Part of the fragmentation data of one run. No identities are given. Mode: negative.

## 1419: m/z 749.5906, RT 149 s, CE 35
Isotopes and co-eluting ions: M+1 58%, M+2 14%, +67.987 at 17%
s, over 30%: 303.2310

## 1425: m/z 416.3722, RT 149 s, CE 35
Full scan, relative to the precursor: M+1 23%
s, over 30%: 84.0085 147.3059 147.3163 173.4012 173.4106 | m, 10 to 30%: 147.2885 147.2975 147.3260 220.5327 333.9189

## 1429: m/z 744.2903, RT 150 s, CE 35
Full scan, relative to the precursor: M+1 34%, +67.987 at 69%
s, over 30%: 112.9848 | m, 10 to 30%: 157.8005 180.9722 248.9585 269.0045 284.8751 493.9167 524.0861 581.8304 633.1415

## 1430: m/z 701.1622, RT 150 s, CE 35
s, over 30%: 91.0219 223.0286 239.0594 299.0269 655.4229 | m, 10 to 30%: 165.0409 225.0070 253.2169 277.1805 661.8154

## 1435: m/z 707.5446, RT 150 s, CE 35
s, over 30%: 303.2332 | m, 10 to 30%: 137.8382 262.8056 322.6992

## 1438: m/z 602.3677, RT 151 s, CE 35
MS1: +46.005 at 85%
s, over 30%: 303.2315 | m, 10 to 30%: 106.8931 132.1604 178.9477 244.9642 285.9374 539.0704

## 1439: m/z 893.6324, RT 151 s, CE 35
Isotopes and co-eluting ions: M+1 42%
s, over 30%: 893.6301 | m, 10 to 30%: 281.2467 | w, up to 10%: 199.1324 228.1964 284.8830 343.9712 406.7823 502.7925 634.8582 641.5579

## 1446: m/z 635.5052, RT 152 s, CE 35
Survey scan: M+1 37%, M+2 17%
s, over 30%: 303.2315 | m, 10 to 30%: 112.9849 | w, up to 10%: 196.8016 309.8420 499.3624 515.4373 569.3312

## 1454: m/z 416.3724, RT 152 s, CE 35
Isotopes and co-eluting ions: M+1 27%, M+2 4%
s, over 30%: 84.0085 89.9526 94.9217 124.8749 129.8799 219.2653 266.0525 271.7241 373.7825

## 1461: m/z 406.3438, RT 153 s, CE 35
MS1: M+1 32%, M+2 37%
s, over 30%: 80.9647 332.2686 | m, 10 to 30%: 144.9787

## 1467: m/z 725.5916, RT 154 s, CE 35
s, over 30%: 279.2333 | w, up to 10%: 83.9414 144.8830 255.2323 318.9966 335.8257 397.0851 519.2426 556.2898 684.9601

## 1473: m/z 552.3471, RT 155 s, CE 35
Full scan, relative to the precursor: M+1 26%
s, over 30%: 112.9850 | m, 10 to 30%: 180.9720 | w, up to 10%: 129.9462 492.3435 495.4890 541.4255

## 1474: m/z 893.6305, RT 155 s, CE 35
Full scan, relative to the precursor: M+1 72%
s, over 30%: 893.6315 | m, 10 to 30%: 225.1122 281.2448 | w, up to 10%: 156.8032 371.9793

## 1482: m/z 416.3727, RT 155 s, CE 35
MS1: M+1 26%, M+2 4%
s, over 30%: 73.9165 84.0087 106.8823 145.8499 257.9669 283.9234 341.7307 416.3719

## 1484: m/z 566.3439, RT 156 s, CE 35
s, over 30%: 281.2472 506.3233 | w, up to 10%: 178.8948 224.0685 275.3287 297.1516 506.3644

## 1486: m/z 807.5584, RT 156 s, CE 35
s, over 30%: 165.0398 223.0270 225.0057 299.0245 436.2821 807.5599 | m, 10 to 30%: 253.2154 629.5166 761.4227 761.6143

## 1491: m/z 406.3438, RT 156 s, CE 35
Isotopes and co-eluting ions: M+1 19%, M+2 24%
s, over 30%: 85.0004 90.9461 132.8942 139.0455 201.9193 256.0994 267.7777 332.2688

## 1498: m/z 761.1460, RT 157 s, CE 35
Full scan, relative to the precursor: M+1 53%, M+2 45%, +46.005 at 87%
s, over 30%: 223.0271 225.0067 288.8264 299.0251 571.7305 598.6696 | m, 10 to 30%: 95.0424 97.9033

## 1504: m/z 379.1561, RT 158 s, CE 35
s, over 30%: 146.9604 174.9551 | m, 10 to 30%: 116.9279 242.9423 379.1570 | w, up to 10%: 93.9064 178.0512 184.7743 241.8429 260.9160

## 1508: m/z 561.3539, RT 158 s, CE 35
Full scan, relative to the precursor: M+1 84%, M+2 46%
s, over 30%: 112.9848 525.3781 | m, 10 to 30%: 99.0133 133.0037

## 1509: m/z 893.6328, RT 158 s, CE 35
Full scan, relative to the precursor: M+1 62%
s, over 30%: 893.6286 | m, 10 to 30%: 122.0429 152.8415 188.9656 215.2152 225.1120 230.9706 281.2475 303.8580 413.7928

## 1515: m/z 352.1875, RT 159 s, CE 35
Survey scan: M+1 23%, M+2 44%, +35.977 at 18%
s, over 30%: 77.9545 85.0698 97.8754 214.9391 306.2497

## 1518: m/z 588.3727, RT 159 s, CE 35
s, over 30%: 84.9473 89.9167 155.1766 163.8367 187.8368 188.8695 256.8287 314.6777 411.8026 461.8707

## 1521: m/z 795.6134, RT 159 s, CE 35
s, over 30%: 419.3510 | w, up to 10%: 98.8683 153.0000 156.9447 165.0298 165.1326 392.7081 460.8598 480.5691 676.7764

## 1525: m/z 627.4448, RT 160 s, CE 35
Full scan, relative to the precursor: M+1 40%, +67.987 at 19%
s, over 30%: 111.0808 125.0964 255.2318 389.2159 627.4453 | m, 10 to 30%: 99.0439 161.0948 188.1549 485.3481

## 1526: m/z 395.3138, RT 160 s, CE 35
s, over 30%: 131.0705 143.8920 173.0438 177.0039 214.9433 281.2467 289.2812 340.8687

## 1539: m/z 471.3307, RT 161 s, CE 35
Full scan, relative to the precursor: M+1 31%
s, over 30%: 69.0340 113.0237 | m, 10 to 30%: 139.0063 283.2631 335.2020 401.1670 402.9835 422.5020 458.4695 471.3304

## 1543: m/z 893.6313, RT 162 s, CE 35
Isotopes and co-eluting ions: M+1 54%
s, over 30%: 893.6310 | m, 10 to 30%: 111.0881 157.1540 196.8108 210.0359 232.9613 478.0531 544.4601 551.5436 798.9528

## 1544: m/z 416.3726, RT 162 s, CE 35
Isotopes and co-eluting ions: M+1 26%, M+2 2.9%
s, over 30%: 84.0085 107.9394 109.0678 111.0505 141.0571 230.0526 237.0451 248.2325 312.7210 379.1029

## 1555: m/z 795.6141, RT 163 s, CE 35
s, over 30%: 334.9011 417.2448 419.3504 601.8613 | m, 10 to 30%: 107.1478 111.0810 134.0839 145.9174 184.9563 274.2390

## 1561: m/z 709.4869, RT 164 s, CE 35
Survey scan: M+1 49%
s, over 30%: 147.2976 147.3060 147.3164 147.3252 173.4004 173.4099 | m, 10 to 30%: 85.0671 147.3339 147.3606 179.6992

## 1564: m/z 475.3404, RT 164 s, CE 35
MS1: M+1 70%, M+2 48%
s, over 30%: 165.0548 475.3410 | m, 10 to 30%: 211.2023 236.0817 274.1325 298.7570

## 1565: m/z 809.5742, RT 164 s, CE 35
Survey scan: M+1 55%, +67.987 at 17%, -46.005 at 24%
s, over 30%: 809.5750 | m, 10 to 30%: 225.0064 255.2314 | w, up to 10%: 198.0149 223.0264 227.0047 281.2471 357.0131 430.9894 553.9813

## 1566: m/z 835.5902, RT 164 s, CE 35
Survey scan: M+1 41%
s, over 30%: 835.5892 | m, 10 to 30%: 125.0966 156.1605 165.0406 178.8945 584.4314 590.6014 610.4607 704.8895

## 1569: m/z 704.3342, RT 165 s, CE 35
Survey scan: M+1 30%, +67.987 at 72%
s, over 30%: 112.9857 | m, 10 to 30%: 180.9733 528.0861 | w, up to 10%: 116.0986 147.1566 184.0110 194.0704 663.8615 664.3348

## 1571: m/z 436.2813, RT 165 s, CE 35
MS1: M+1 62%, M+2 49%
s, over 30%: 155.1452 436.2812 | m, 10 to 30%: 139.0055 195.8202 257.1193

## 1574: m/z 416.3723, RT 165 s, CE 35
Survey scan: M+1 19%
s, over 30%: 84.0085 | m, 10 to 30%: 71.8786 193.0136 250.9871 303.0326 319.9485 330.3030 349.2509 354.0455 359.9825

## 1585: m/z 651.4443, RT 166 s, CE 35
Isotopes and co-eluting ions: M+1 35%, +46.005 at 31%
s, over 30%: 83.0807 125.0963 129.9754 187.0964 205.8143 255.2318 403.0827 412.8223 499.3625 645.7295

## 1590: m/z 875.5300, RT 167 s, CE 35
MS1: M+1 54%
s, over 30%: 615.3521 875.5257 | m, 10 to 30%: 224.8703 231.1217 279.0340 281.2480 350.1302 441.4805 556.7900 566.2787

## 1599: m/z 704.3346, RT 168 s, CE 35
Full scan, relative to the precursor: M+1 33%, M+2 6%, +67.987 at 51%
s, over 30%: 112.9857 | m, 10 to 30%: 180.9732 | w, up to 10%: 283.2640 508.3425

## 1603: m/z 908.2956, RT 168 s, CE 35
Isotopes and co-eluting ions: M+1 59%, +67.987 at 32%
s, over 30%: 112.9849 248.9588 | m, 10 to 30%: 161.9114 284.1361 302.6889 573.6121 670.0600 680.3260 704.7803 716.1932

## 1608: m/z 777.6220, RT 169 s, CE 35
s, over 30%: 92.0942 126.8935 151.8947 164.0599 196.0570 218.9859 264.2335 273.8079 331.2623

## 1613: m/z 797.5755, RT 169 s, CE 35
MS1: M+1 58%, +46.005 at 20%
s, over 30%: 465.3023 797.5746 | m, 10 to 30%: 111.0808 255.2314 | w, up to 10%: 173.0806 372.9442 402.4477 480.9423 490.8879 666.2083

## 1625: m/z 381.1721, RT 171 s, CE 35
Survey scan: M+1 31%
s, over 30%: 116.9277 381.1718 | m, 10 to 30%: 99.9250 | w, up to 10%: 84.9380 100.9328 115.9198 337.1830 369.1723

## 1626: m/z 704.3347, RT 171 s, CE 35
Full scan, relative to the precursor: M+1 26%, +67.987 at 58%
s, over 30%: 112.9857 | m, 10 to 30%: 180.9731 | w, up to 10%: 508.3439

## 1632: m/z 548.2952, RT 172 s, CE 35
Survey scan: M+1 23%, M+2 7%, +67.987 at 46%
s, over 30%: 283.2629 480.3080 | w, up to 10%: 196.0368 497.0918 548.2970

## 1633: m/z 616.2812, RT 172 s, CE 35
s, over 30%: 480.2963 570.3453 | m, 10 to 30%: 281.2471 283.2629 375.2375 462.2848 | w, up to 10%: 282.2502 548.2957 554.3144

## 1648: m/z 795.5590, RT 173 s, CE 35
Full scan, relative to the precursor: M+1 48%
s, over 30%: 111.0808 155.9194 171.1010 291.8684 418.8454 465.3024 555.0032 575.1428 | m, 10 to 30%: 98.1253

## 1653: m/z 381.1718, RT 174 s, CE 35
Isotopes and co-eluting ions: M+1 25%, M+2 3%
s, over 30%: 116.9278 381.1720 | m, 10 to 30%: 99.9251 | w, up to 10%: 84.9380 100.9329 115.9199 337.1820 369.1722

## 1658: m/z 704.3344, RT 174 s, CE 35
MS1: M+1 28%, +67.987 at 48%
s, over 30%: 112.9858 | m, 10 to 30%: 84.9911 90.0635 94.9311 312.0373 328.3162 347.9455 397.0926 425.3217 433.9614

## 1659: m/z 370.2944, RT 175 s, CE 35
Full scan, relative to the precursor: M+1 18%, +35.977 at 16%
s, over 30%: 72.9917 97.0939 101.1039 113.9989 114.1142 140.0775 164.8114 216.0175

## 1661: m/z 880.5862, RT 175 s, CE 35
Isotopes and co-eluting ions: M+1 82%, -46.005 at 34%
s, over 30%: 329.2313 820.5670 | m, 10 to 30%: 283.2628 | w, up to 10%: 211.1333 229.9110 241.8906 247.0524 461.4632 480.9347 743.0912

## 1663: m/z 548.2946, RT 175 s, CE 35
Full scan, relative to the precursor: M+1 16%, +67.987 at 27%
s, over 30%: 283.2630 480.3076 | m, 10 to 30%: 174.9558 196.0368 | w, up to 10%: 127.9384 338.6694 430.2060 461.9992 478.0898 536.6588

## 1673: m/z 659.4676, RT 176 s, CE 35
s, over 30%: 480.2950 481.2973 613.3939 | m, 10 to 30%: 376.2391 463.2860 | w, up to 10%: 227.2006 375.2369 462.2852

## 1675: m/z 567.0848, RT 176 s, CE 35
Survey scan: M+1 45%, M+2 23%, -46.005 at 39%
s, over 30%: 133.1362 165.9217 167.1055 181.1855 212.2043 282.9946 299.0247 493.1587 493.3871 555.7576

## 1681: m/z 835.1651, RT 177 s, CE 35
s, over 30%: 133.8649 150.9926 152.9614 153.9000 157.8336 243.2194 261.7861 271.9398 392.1366 774.5295

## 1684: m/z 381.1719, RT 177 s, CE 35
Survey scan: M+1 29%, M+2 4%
s, over 30%: 116.9277 381.1720 | m, 10 to 30%: 99.9251 | w, up to 10%: 84.9382 100.9328 115.9198 176.8995 196.9355 323.3901 369.1715

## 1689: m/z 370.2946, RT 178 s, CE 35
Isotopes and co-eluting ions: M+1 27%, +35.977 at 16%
s, over 30%: 79.9395 102.0355 107.0972 112.9851 118.9439 221.2644 308.7981

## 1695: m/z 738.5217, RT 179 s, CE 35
s, over 30%: 115.8818 147.8338 192.0887 281.2477 378.8118 472.9238 707.7684

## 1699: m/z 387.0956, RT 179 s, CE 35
s, over 30%: 72.9994 149.0086 185.1836 307.2250 315.9191 326.9700 341.1953

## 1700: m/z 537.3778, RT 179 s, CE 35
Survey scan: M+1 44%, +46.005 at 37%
s, over 30%: 72.9926 359.0967 537.3796 | m, 10 to 30%: 78.0655 129.0552 138.9604 266.2342 433.2294 491.1927 520.2076

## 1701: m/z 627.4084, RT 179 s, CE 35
s, over 30%: 78.9194 109.8423 141.9579 152.9037 173.1642 229.1358 253.8093 270.8240 312.0211 358.9908

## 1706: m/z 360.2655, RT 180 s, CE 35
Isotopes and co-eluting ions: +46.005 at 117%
s, over 30%: 173.4005 173.4096 | m, 10 to 30%: 71.1187 74.4308 99.6874 140.8218 143.9113 162.7721 187.5178 337.4272

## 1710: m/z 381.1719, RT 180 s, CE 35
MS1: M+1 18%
s, over 30%: 116.9278 176.8994 244.8861 381.1724 | m, 10 to 30%: 99.9251 113.0001 132.9699 199.1072 260.8723

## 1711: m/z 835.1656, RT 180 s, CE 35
s, over 30%: 255.2315 311.2213 774.5267 775.5275 | m, 10 to 30%: 260.8520 369.0507 440.7385 445.2691 543.6339 547.5773

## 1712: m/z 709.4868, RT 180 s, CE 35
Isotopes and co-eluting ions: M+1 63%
s, over 30%: 85.1222 89.0756 163.8508 279.2326 408.2319 647.4623

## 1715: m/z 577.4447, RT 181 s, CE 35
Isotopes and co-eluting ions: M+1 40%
s, over 30%: 183.1382 577.4456 | m, 10 to 30%: 85.9780 90.9856 148.0494 297.2211 300.7794 393.3000 495.9933 507.6604

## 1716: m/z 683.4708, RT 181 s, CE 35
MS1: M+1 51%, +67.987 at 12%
s, over 30%: 91.9869 120.9201 121.9091 180.0603 234.8466 253.2153 281.2476 422.7440 489.0620 590.8962

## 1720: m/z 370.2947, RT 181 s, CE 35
s, over 30%: 68.9952 112.9849 141.1340 214.8616 220.0883 226.0728 364.2716

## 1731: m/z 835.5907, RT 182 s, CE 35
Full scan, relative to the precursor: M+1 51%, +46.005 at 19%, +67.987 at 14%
s, over 30%: 775.5292 835.5919 | m, 10 to 30%: 125.0965 139.9447 167.0448 171.1011 255.2304 311.2200 312.2250 | w, up to 10%: 144.1815

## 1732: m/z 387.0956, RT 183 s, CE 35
s, over 30%: 107.5248 125.4151 173.4019 173.4108 | m, 10 to 30%: 78.4473 83.3085 149.4549 193.8907 219.8278 254.3826

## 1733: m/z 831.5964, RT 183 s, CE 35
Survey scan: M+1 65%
s, over 30%: 831.5951 | w, up to 10%: 179.1064 255.2314 281.2473 287.0493 341.8655 428.2662 518.9349 626.9507 767.5862

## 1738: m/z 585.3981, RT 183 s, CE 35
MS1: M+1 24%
s, over 30%: 82.9815 107.0760 138.0272 142.1348 146.8539 200.1650 311.1503 412.1177 476.7453 487.5778

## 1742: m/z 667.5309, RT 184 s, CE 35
s, over 30%: 255.2315 667.5333 | m, 10 to 30%: 254.0406 274.7305 279.0094 295.1888 416.7503 594.2189 594.5606

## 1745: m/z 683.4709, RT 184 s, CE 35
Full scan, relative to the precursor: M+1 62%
s, over 30%: 112.9848 121.9080 148.1053 253.2150 351.8571 354.2371 372.9991 504.8859 507.3195 649.1262

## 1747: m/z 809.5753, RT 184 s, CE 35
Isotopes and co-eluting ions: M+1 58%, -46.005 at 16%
s, over 30%: 809.5762 | m, 10 to 30%: 125.0963 255.2312 315.2749 783.1018 | w, up to 10%: 182.8002 276.1636 366.6782 393.8457 688.7198

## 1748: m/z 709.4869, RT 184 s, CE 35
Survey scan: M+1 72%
s, over 30%: 149.1310 281.2491 356.8137 459.2779 542.3645

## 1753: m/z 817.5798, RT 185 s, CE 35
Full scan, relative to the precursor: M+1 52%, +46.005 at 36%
s, over 30%: 817.5788 | m, 10 to 30%: 125.0965 187.0962 213.9693 489.7029 553.3354 794.4030 | w, up to 10%: 255.2301 264.2890 276.1219

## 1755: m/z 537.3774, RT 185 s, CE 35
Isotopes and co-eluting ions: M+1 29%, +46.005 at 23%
s, over 30%: 72.9926 93.8679 112.9852 232.1749 259.8817 359.0951 459.3240 491.1931 528.3020 537.3774

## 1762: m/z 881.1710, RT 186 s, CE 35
s, over 30%: 91.0213 130.8266 165.0400 196.8364 223.0272 225.0060 248.0604 299.0245 499.9669 | m, 10 to 30%: 103.9030

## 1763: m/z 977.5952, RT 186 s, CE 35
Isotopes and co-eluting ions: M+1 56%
s, over 30%: 437.2529 655.4185 | m, 10 to 30%: 230.0206 277.1787 454.9179 481.9675 543.1996 567.1049 598.3046 818.3314

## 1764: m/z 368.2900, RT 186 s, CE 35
s, over 30%: 224.0758 296.0963 324.0914 | m, 10 to 30%: 181.0341 199.0443 251.9979 268.0652 322.2839 | w, up to 10%: 156.9978 183.0495

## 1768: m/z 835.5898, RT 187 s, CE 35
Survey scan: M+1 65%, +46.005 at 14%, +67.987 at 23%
s, over 30%: 775.5296 835.5912 | m, 10 to 30%: 255.2312 261.1331 281.2462 311.2220 517.0463 571.3504 770.8214 817.5812

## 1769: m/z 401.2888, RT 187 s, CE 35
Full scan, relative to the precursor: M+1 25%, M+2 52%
s, over 30%: 147.3059 147.3162 147.3260 173.4030 173.4123 | m, 10 to 30%: 102.2711 119.7627 147.2975 147.3346 158.1516

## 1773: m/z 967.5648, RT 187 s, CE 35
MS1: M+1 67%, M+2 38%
s, over 30%: 175.0780 185.9216 250.8804 265.1983 328.2115 498.8475 586.1940 655.4173 784.1858 908.1233

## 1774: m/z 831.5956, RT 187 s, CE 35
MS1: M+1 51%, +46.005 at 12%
s, over 30%: 831.5950 | m, 10 to 30%: 197.1167 | w, up to 10%: 179.1059 183.0774 255.2315 281.2465 344.8101 702.1022 707.1157 746.6578

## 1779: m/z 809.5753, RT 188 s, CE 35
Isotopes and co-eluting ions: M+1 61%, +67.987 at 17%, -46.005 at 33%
s, over 30%: 809.5797 | m, 10 to 30%: 125.0966 203.2502 226.1837 255.2318 256.8210 407.8596 495.5713 791.5623 | w, up to 10%: 158.9746

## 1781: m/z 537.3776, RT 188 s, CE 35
s, over 30%: 72.9928 459.3249 | m, 10 to 30%: 227.0004 261.7881 313.8528 491.1931 499.9349 537.3793

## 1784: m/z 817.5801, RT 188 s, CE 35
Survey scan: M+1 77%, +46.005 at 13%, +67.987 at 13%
s, over 30%: 817.5804 | m, 10 to 30%: 125.0964 187.0960 189.7835 251.0464 281.2473 305.3791 523.3608 525.3770 634.3585

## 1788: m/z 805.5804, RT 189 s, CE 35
s, over 30%: 165.0399 223.0269 627.5186 759.6157 805.5797 | m, 10 to 30%: 239.0579 255.2316 540.6557 | w, up to 10%: 295.2255 297.0462

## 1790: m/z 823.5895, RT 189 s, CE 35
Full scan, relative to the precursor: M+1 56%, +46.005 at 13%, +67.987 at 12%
s, over 30%: 823.5901 | m, 10 to 30%: 100.9330 158.9745 226.9636 244.9114 281.2474 402.4185 569.6295 710.8627 805.5792

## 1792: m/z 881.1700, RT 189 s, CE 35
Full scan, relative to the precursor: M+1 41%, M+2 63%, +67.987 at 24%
s, over 30%: 165.0399 223.0271 225.0058 299.0245 355.2539 357.0119 453.1453 735.3646 | m, 10 to 30%: 469.7306 858.7318

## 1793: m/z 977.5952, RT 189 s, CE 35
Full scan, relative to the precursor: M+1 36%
s, over 30%: 655.4193 | m, 10 to 30%: 123.1075 235.8110 277.1795 334.7889 437.2503 564.0061

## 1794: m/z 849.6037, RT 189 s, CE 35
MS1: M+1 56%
s, over 30%: 849.6045 | m, 10 to 30%: 197.1172 255.2317 376.9487 457.8582 505.9745 618.3611 763.4884 831.5966 | w, up to 10%: 143.1453

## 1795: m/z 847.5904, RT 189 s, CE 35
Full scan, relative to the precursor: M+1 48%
s, over 30%: 255.2311 829.5775 847.5912 | m, 10 to 30%: 197.1175 407.9877 473.3997 516.9765 703.4279 739.4584 799.0021

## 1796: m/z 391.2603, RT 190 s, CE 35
s, over 30%: 186.9284 254.9153 | m, 10 to 30%: 68.0303 102.9561 123.8629 131.0499 143.1414 186.9376 254.8552 291.2221

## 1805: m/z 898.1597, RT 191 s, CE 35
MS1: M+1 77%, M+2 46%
s, over 30%: 173.4027 173.4124 | m, 10 to 30%: 491.2740 | w, up to 10%: 103.1497 115.7846 133.1996 142.9596 161.4502 166.5441 212.6980

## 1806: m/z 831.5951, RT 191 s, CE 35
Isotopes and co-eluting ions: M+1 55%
s, over 30%: 831.5943 | m, 10 to 30%: 553.3719 | w, up to 10%: 281.2480 390.4711 451.1591 452.1927 533.0468 661.7315 727.0264 824.5516

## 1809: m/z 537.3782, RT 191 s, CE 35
s, over 30%: 459.3250 | m, 10 to 30%: 359.0967 | w, up to 10%: 83.0679 104.1093 126.9557 201.9509 225.9991 491.3145

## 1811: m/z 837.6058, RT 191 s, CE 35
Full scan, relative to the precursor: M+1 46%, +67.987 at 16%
s, over 30%: 837.6058 | m, 10 to 30%: 125.0968 | w, up to 10%: 114.9964 146.8475 150.9496 270.0029 549.8380 815.4751 823.6260

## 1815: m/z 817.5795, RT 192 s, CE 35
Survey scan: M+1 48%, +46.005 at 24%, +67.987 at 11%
s, over 30%: 817.5790 | m, 10 to 30%: 125.0964 179.9593 197.9093 243.1215 262.0484 280.7838 287.1693 333.1075 525.3746

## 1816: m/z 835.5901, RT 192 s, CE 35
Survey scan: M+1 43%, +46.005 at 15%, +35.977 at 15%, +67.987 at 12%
s, over 30%: 835.5909 | m, 10 to 30%: 125.0965 278.0055 281.2469 671.2125 750.2983 | w, up to 10%: 116.8721 118.9890 205.1771 559.7804

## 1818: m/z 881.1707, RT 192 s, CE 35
s, over 30%: 103.9382 152.1317 223.0266 263.1146 310.7875 568.3475 580.0993 740.8636 796.1102

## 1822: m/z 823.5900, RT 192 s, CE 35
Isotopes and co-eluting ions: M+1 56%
s, over 30%: 805.5786 823.5961 | m, 10 to 30%: 158.9744 229.2882 318.3944 540.0787 554.1353 638.3503 671.5603 709.4083

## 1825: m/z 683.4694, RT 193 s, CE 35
s, over 30%: 112.9849 132.9008 145.0109 230.0055 328.9660 384.3312 423.0235 493.2761 549.0668 620.3034

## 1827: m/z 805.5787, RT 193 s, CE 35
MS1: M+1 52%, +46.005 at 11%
s, over 30%: 627.5190 759.6144 805.5797 | m, 10 to 30%: 158.9747 223.0271 311.2209 323.9038 326.8502 540.2217 553.3740

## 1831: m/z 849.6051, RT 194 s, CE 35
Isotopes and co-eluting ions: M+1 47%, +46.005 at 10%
s, over 30%: 849.6065 | m, 10 to 30%: 255.2307 281.2464 302.2967 466.2623 481.6509 831.5965 | w, up to 10%: 127.9198

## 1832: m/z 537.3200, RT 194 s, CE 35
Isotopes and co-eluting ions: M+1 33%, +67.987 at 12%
s, over 30%: 459.3249 | m, 10 to 30%: 112.9850 | w, up to 10%: 169.0187 178.7824 207.0497 276.1174 359.0978 438.8376 491.3155 532.5259

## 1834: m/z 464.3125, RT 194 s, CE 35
s, over 30%: 464.3135 | m, 10 to 30%: 217.1682 302.0011 312.7118 361.0449 451.8942

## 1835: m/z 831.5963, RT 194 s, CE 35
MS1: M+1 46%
s, over 30%: 831.5951 | m, 10 to 30%: 197.1172 255.2318 | w, up to 10%: 125.9937 179.1062 435.4160 553.3700 589.5329 593.3629 676.2883

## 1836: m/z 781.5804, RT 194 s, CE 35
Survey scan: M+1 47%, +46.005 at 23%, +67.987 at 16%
s, over 30%: 781.5796 | m, 10 to 30%: 155.1068 158.9744 213.7630 262.2447 321.6855 435.6991 657.9785 719.7363 | w, up to 10%: 129.0025

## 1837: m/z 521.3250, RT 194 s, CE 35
s, over 30%: 163.1121 477.3925 | m, 10 to 30%: 112.9851 460.2960 475.3192 | w, up to 10%: 248.9594 267.2678

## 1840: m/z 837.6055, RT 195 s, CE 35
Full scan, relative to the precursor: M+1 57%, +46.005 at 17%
s, over 30%: 837.6063 | m, 10 to 30%: 255.2316 | w, up to 10%: 112.9852 125.0963 163.1163 281.2467 467.9711 652.2456 662.9453 669.6024

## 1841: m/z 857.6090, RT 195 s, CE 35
s, over 30%: 857.6097 | m, 10 to 30%: 197.1172 281.2465 295.2258 394.2715 720.8489 823.9568 | w, up to 10%: 220.9651 369.1575 836.6307

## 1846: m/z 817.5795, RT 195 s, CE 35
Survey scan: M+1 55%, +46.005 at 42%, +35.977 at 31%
s, over 30%: 817.5793 | m, 10 to 30%: 145.9236 158.9742 262.1554 433.2979 437.3763 474.2664 545.3265 655.0458 672.2245

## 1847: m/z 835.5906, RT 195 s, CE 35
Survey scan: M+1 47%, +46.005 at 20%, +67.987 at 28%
s, over 30%: 835.5936 | m, 10 to 30%: 215.0895 262.0427 281.2462 647.1508 825.3132 | w, up to 10%: 94.1227 95.0319 121.9411

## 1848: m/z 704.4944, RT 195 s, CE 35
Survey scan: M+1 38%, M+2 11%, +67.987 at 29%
s, over 30%: 123.0810 123.1067 250.7831 275.1510 303.2734 380.3608 417.4948 461.1858 529.0673 559.5961

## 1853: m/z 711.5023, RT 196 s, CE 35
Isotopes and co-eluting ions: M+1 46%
s, over 30%: 110.9411 154.8081 167.0186 168.2194 219.9167 281.2479

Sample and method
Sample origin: Homo sapiens
MS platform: Obitrap ID-X Tribrid
Study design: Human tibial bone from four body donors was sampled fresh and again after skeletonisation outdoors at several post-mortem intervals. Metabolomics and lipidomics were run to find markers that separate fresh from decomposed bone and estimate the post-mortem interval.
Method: HILIC, negative ESI, metabolomics
Clinical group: deceased body donor
Time: 2-10 days (fresh, pre-placement)
Decomposition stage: Fresh
Material: tibial bone
Study: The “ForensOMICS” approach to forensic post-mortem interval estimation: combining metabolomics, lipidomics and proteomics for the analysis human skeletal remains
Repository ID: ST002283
